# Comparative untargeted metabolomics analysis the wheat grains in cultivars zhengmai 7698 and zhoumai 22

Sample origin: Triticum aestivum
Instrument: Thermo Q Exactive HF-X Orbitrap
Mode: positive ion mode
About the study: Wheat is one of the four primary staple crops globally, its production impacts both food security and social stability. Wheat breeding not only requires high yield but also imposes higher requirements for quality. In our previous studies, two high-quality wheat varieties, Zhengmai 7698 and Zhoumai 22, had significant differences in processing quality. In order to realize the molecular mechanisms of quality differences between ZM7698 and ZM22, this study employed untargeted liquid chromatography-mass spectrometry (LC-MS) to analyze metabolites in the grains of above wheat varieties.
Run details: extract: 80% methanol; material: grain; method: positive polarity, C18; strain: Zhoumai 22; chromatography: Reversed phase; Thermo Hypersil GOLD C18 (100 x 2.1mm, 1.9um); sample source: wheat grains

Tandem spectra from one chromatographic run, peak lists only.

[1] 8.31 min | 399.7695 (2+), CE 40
56.9656:20.2; 86.0970:52.6; 124.9999:23.4; 163.0155:21.3; 214.6370:11.5; 313.2057:14.2; 319.1944:14.1; 321.2095:60.4; 322.2144:11.0; 339.2205:100.0; 340.2231:16.9; 367.2612:26.7; 478.3291:91.7; 479.3320:31.9

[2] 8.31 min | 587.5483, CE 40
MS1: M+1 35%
90.9770:3.0; 104.1068:2.7; 123.8325:1.6; 124.9387:1.8; 184.0726:1.7; 214.0175:12.0; 214.0443:13.4; 233.0758:2.5; 247.0501:1.8; 300.9448:5.0; 471.0317:1.6; 520.2393:2.2; 587.5478:100.0

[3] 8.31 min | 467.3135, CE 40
51.9220:4.4; 64.9781:13.8; 194.9365:8.4; 262.9223:14.9; 300.9503:4.4; 300.9867:4.1; 330.9070:5.0; 341.2068:5.6; 421.1559:12.5; 435.2862:14.8; 435.3520:8.1; 439.1686:40.8; 453.3621:6.4; 467.3144:100.0

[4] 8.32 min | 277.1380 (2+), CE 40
67.0550:7.9; 69.0706:6.6; 79.0549:6.8; 81.0704:9.0; 93.0704:9.9; 95.0860:9.3; 107.0857:6.1; 119.0854:8.3; 131.0016:20.6; 147.0308:32.7; 149.0122:19.6; 156.0361:24.1; 260.2084:8.9; 277.1377:100.0

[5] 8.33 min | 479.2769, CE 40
86.0943:2.9; 90.9744:2.3; 343.2220:100.0; 344.2257:9.3; 379.1878:3.6; 411.2068:5.6; 435.2623:6.3; 447.2503:8.3; 461.2734:2.2

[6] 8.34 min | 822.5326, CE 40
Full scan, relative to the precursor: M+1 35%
71.0736:22.1; 84.1111:14.0; 86.0969:76.9; 162.9559:82.4; 188.8236:15.1; 299.9179:15.9; 300.9124:15.9; 300.9692:64.0; 322.1524:17.4; 763.4721:100.0; 764.4646:15.4

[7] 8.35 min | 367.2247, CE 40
56.9656:15.2; 110.9756:4.5; 213.0793:12.1; 231.0909:5.5; 239.0954:4.7; 241.1112:3.9; 253.1108:4.1; 305.1784:4.0; 317.1777:3.7; 323.1890:4.1; 335.1895:96.1; 336.1917:9.4; 353.1999:100.0; 354.2038:11.3

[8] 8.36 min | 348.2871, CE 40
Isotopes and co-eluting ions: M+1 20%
300.9639:1.4; 302.2448:0.7; 317.1787:0.6; 348.2874:100.0

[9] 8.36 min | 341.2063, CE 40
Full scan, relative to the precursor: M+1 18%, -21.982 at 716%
90.9771:2.0; 214.1411:2.8; 217.0814:0.8; 300.9742:0.7; 323.1916:0.8; 341.2063:100.0

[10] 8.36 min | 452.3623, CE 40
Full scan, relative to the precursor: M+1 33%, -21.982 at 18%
117.1186:0.8; 136.9317:1.9; 154.9422:2.0; 172.9538:1.1; 186.0668:2.6; 210.9688:1.4; 225.1807:0.7; 300.9638:6.1; 452.3653:100.0

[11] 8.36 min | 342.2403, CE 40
56.9655:1.6; 62.9825:2.0; 84.9604:2.0; 90.9771:7.3; 181.0498:3.0; 213.8811:5.1; 213.9066:20.0; 240.2330:1.7; 274.2155:3.2; 283.2610:1.8; 300.9463:3.9; 310.1726:1.8; 325.2128:10.1; 342.2423:100.0

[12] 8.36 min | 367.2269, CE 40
56.9656:15.1; 110.9755:3.6; 213.0796:12.2; 229.0749:5.6; 231.0903:5.7; 269.1061:3.6; 300.9507:6.7; 317.1781:4.0; 323.1874:3.6; 335.1895:100.0; 336.1924:12.1; 353.1997:96.1; 354.2026:13.2; 367.2242:84.6
